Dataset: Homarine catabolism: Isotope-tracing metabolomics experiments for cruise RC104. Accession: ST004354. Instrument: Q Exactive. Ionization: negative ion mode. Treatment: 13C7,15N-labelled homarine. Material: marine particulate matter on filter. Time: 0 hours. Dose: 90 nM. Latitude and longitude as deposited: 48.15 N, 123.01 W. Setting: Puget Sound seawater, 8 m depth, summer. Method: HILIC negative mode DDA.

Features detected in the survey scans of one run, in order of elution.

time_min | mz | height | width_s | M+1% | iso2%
19.33 | 214.080 | 1.1e5 | 13 | - | -
19.37 | 61.987 | 8.1e5 | 47 | - | -
19.37 | 94.992 | 2.5e5 | 21 | - | -
19.48 | 61.000 | 1.2e5 | 7 | - | -
19.55 | 61.001 | 9.5e4 | 5 | - | -
19.55 | 61.115 | 9.1e4 | 15 | - | -
19.60 | 131.035 | 1.3e5 | 26 | - | -
19.76 | 61.987 | 7.4e5 | 10 | - | -
19.76 | 132.056 | 3.6e5 | 63 | - | -
19.78 | 214.081 | 1.1e5 | 26 | - | -
19.82 | 61.017 | 9.5e4 | 10 | - | -
19.86 | 214.081 | 1.3e5 | 9 | - | -
19.89 | 131.035 | 9.8e4 | 5 | - | -
19.95 | 131.035 | 1.4e5 | 18 | - | -
20.06 | 214.080 | 1.1e5 | 15 | - | -
20.08 | 61.987 | 7.7e5 | 18 | - | -
20.14 | 61.001 | 1.3e5 | 17 | - | -
20.18 | 61.987 | 7.2e5 | 13 | - | -
20.32 | 61.017 | 1.4e5 | 9 | - | -
20.32 | 61.115 | 9.7e4 | 21 | - | -
20.38 | 131.035 | 1.5e5 | 13 | - | -
20.38 | 159.067 | 9.4e4 | 30 | - | -
20.45 | 61.987 | 7.1e5 | 9 | - | -
20.47 | 118.040 | 1.6e5 | 86 | - | -
20.47 | 108.019 | 1.1e5 | 70 | - | -
20.54 | 214.080 | 1.1e5 | 12 | - | -
20.56 | 61.987 | 7.3e5 | 7 | - | -
20.62 | 61.000 | 1.1e5 | 17 | - | -
20.66 | 82.028 | 2.2e5 | 96 | - | -
20.69 | 61.987 | 7.4e5 | 12 | - | -
20.71 | 132.056 | 4.1e5 | 58 | - | -
20.80 | 61.017 | 1.3e5 | 8 | - | -
20.80 | 214.081 | 1.2e5 | 15 | - | -
20.86 | 61.017 | 9.4e4 | 5 | - | -
20.88 | 61.987 | 7.1e5 | 8 | - | -
20.92 | 214.081 | 1.2e5 | 16 | - | -
21.01 | 61.987 | 6.9e5 | 10 | - | -
21.01 | 61.000 | 1.4e5 | 15 | - | -
21.05 | 75.993 | 2.7e5 | 92 | 5 | -
21.11 | 61.017 | 9.1e4 | 8 | - | -
21.18 | 131.035 | 2.0e5 | 26 | - | -
21.27 | 61.001 | 1.5e5 | 12 | - | -
21.29 | 214.080 | 1.2e5 | 22 | - | -
21.36 | 61.017 | 9.7e4 | 10 | - | -
21.36 | 61.115 | 8.6e4 | 13 | - | -
21.43 | 61.001 | 1.3e5 | 11 | - | -
21.47 | 61.017 | 1.1e5 | 13 | - | -
21.50 | 108.019 | 1.2e5 | 12 | - | -
21.52 | 61.987 | 6.8e5 | 5 | - | -
21.62 | 214.081 | 1.1e5 | 21 | - | -
21.65 | 61.017 | 9.3e4 | 7 | - | -
21.67 | 61.987 | 6.7e5 | 10 | - | -
21.74 | 81.044 | 2.6e5 | 190 | 7 | -
21.76 | 61.001 | 1.4e5 | 35 | - | -
21.76 | 214.081 | 1.3e5 | 10 | - | -
21.76 | 61.017 | 9.5e4 | 6 | - | -
21.77 | 61.987 | 6.5e5 | 5 | - | -
21.82 | 75.993 | 2.4e5 | 20 | - | -
21.84 | 82.028 | 2.6e5 | 62 | - | -
21.84 | 131.035 | 1.8e5 | 36 | - | -
21.84 | 107.043 | 1.4e5 | 32 | - | -
21.86 | 61.987 | 6.5e5 | 6 | - | -
21.93 | 214.081 | 1.1e5 | 22 | - | -
21.95 | 61.987 | 6.9e5 | 6 | - | -
22.04 | 61.987 | 6.9e5 | 5 | - | -
22.06 | 61.017 | 1.1e5 | 20 | - | -
22.21 | 61.987 | 6.6e5 | 13 | - | -
22.21 | 61.001 | 1.3e5 | 12 | - | -
22.23 | 61.017 | 1.0e5 | 10 | - | -
22.23 | 61.115 | 9.0e4 | 11 | - | -
22.30 | 214.081 | 1.3e5 | 14 | - | -
22.32 | 145.051 | 3.5e5 | 68 | - | -
22.34 | 132.056 | 5.2e5 | 70 | - | -
22.36 | 61.987 | 6.2e5 | 6 | - | -
22.36 | 214.081 | 1.1e5 | 7 | - | -
22.43 | 131.035 | 1.9e5 | 15 | - | -
22.45 | 61.987 | 6.5e5 | 6 | - | -
22.56 | 214.080 | 1.0e5 | 21 | - | -
22.60 | 61.987 | 6.4e5 | 6 | - | -
22.62 | 61.115 | 1.0e5 | 19 | - | -
22.70 | 61.017 | 1.3e5 | 7 | - | -
22.73 | 214.081 | 1.2e5 | 18 | - | -
22.82 | 131.035 | 2.7e5 | 11 | 8 | -
22.82 | 61.000 | 1.5e5 | 19 | - | -
22.84 | 75.993 | 2.8e5 | 58 | - | -
22.86 | 61.987 | 6.8e5 | 7 | - | -
22.89 | 107.024 | 4.1e5 | 24 | - | -
22.98 | 94.992 | 4.8e5 | 198 | - | -
22.98 | 61.115 | 1.1e5 | 21 | - | -
23.07 | 61.987 | 6.0e5 | 5 | - | -
23.12 | 76.990 | 4.4e5 | 85 | - | -
23.15 | 61.017 | 1.8e5 | 7 | - | -
23.17 | 61.987 | 6.2e5 | 9 | - | -
23.19 | 107.024 | 5.5e5 | 11 | - | -
23.19 | 206.952 | 1.5e5 | 522 | - | -
23.19 | 214.081 | 1.3e5 | 26 | - | -
23.21 | 148.961 | 4.8e5 | 538 | 12 | -
23.21 | 134.981 | 2.3e5 | 508 | - | -
23.21 | 61.001 | 2.0e5 | 8 | - | -
23.23 | 133.984 | 2.2e5 | 95 | - | -
23.25 | 90.970 | 2.9e6 | 574 | - | -
23.25 | 132.983 | 8.6e5 | 515 | - | -
23.25 | 190.974 | 1.7e5 | 503 | - | -
23.29 | 75.993 | 3.8e5 | 91 | - | -
23.29 | 131.035 | 2.4e5 | 25 | - | -
23.31 | 61.017 | 1.5e5 | 4 | - | -
23.33 | 111.019 | 3.7e5 | 17 | - | -
23.33 | 69.008 | 1.9e5 | 17 | - | -
23.33 | 61.115 | 9.0e4 | 11 | - | -
23.37 | 74.992 | 3.1e6 | 571 | - | -
23.37 | 61.987 | 6.0e5 | 11 | - | -
23.37 | 76.990 | 4.4e5 | 65 | - | -
23.43 | 131.035 | 2.7e5 | 9 | - | -
23.45 | 97.039 | 5.7e5 | 23 | - | -
23.54 | 61.115 | 1.5e5 | 8 | - | -
23.54 | 61.017 | 1.5e5 | 6 | - | -
23.57 | 61.995 | 2.7e6 | 422 | - | -
23.57 | 94.979 | 8.8e5 | 14 | - | -
23.57 | 172.062 | 9.2e4 | 58 | - | -
23.62 | 94.992 | 4.6e5 | 51 | - | -
23.66 | 73.016 | 3.2e5 | 12 | - | -
23.70 | 65.997 | 6.7e5 | 20 | - | -
23.70 | 61.115 | 1.3e5 | 11 | - | -
23.71 | 107.024 | 1.3e6 | 23 | - | -
23.75 | 61.017 | 3.1e5 | 9 | - | -
23.75 | 131.035 | 3.0e5 | 23 | - | -
23.77 | 107.024 | 1.3e6 | 6 | - | -
23.77 | 73.016 | 4.3e5 | 7 | - | -
23.77 | 61.000 | 2.7e5 | 22 | - | -
23.85 | 145.051 | 6.0e5 | 119 | - | -
23.87 | 74.023 | 7.7e5 | 24 | - | -
23.87 | 61.001 | 2.1e5 | 7 | - | -
23.88 | 176.046 | 1.8e5 | 36 | - | -
23.94 | 132.983 | 5.5e5 | 26 | - | -
23.95 | 61.115 | 1.3e5 | 4 | - | -
23.95 | 156.040 | 1.2e5 | 24 | - | -
23.97 | 61.017 | 2.6e5 | 9 | - | -
24.03 | 61.001 | 2.0e5 | 10 | - | -
24.03 | 61.115 | 1.3e5 | 12 | - | -
24.03 | 122.023 | 1.1e5 | 35 | - | -
24.05 | 65.997 | 1.0e6 | 31 | - | -
24.08 | 74.023 | 9.1e5 | 14 | - | -
24.10 | 61.017 | 2.4e5 | 9 | - | -
24.10 | 122.023 | 1.1e5 | 14 | - | -
24.12 | 89.980 | 9.2e4 | 55 | - | -
24.14 | 162.030 | 1.5e5 | 49 | - | -
24.19 | 83.993 | 1.5e5 | 59 | - | -
24.24 | 106.016 | 8.9e4 | 19 | - | -
24.31 | 127.014 | 1.8e5 | 45 | - | -
24.36 | 94.992 | 4.1e5 | 30 | - | -
24.38 | 61.017 | 2.1e5 | 9 | - | -
24.40 | 100.003 | 4.7e5 | 36 | - | -
24.45 | 65.997 | 1.1e6 | 14 | 4 | -
24.45 | 135.019 | 3.0e5 | 55 | 10 | -
24.47 | 61.017 | 3.5e5 | 8 | - | -
24.47 | 61.115 | 1.7e5 | 4 | - | -
24.47 | 170.056 | 1.5e5 | 41 | - | -
24.49 | 131.035 | 3.0e5 | 13 | - | -
24.49 | 162.030 | 1.9e5 | 9 | - | -
24.49 | 106.016 | 9.5e4 | 20 | - | -
24.49 | 108.044 | 8.8e4 | 51 | - | -
24.52 | 61.001 | 9.7e4 | 6 | - | -
24.55 | 131.035 | 3.4e5 | 5 | - | -
24.57 | 61.115 | 2.1e5 | 6 | - | -
24.57 | 114.985 | 1.1e5 | 30 | - | -
24.61 | 75.007 | 1.2e6 | 49 | - | -
24.61 | 100.998 | 6.5e5 | 4 | - | -
24.66 | 142.962 | 1.4e5 | 21 | - | -
24.66 | 203.057 | 1.3e5 | 29 | - | -
24.68 | 61.017 | 2.8e5 | 6 | - | -
24.68 | 106.016 | 1.1e5 | 16 | - | -
24.68 | 80.013 | 9.9e4 | 16 | - | -
24.70 | 131.035 | 3.2e5 | 8 | - | -
24.70 | 162.030 | 1.4e5 | 8 | - | -
24.74 | 184.072 | 8.7e4 | 25 | - | -
24.76 | 230.924 | 9.9e4 | 19 | - | -
24.76 | 131.045 | 8.8e4 | 12 | - | -
24.78 | 165.030 | 1.1e5 | 29 | - | -
24.79 | 82.029 | 1.6e6 | 85 | - | -
24.79 | 123.019 | 8.8e5 | 59 | - | -
24.79 | 159.040 | 9.8e4 | 28 | - | -
24.79 | 144.019 | 8.6e4 | 15 | - | -
24.80 | 61.000 | 3.5e5 | 12 | - | -
24.80 | 172.051 | 1.1e5 | 16 | - | -
24.80 | 103.002 | 8.9e4 | 54 | - | -
24.82 | 196.935 | 1.0e5 | 29 | - | -
24.83 | 171.040 | 1.1e5 | 29 | - | -
24.83 | 85.028 | 1.0e5 | 52 | - | -
24.83 | 178.073 | 8.8e4 | 7 | - | -
24.84 | 112.027 | 9.2e4 | 18 | - | -
24.86 | 98.043 | 1.0e5 | 15 | - | -
24.88 | 146.071 | 1.2e5 | 17 | - | -
24.92 | 65.997 | 1.6e6 | 26 | - | -
24.92 | 123.019 | 7.3e5 | 10 | - | -
24.92 | 128.009 | 9.6e4 | 15 | - | -
24.92 | 126.066 | 9.6e4 | 27 | - | -
24.92 | 135.066 | 9.2e4 | 33 | - | -
24.92 | 125.071 | 9.0e4 | 57 | - | -
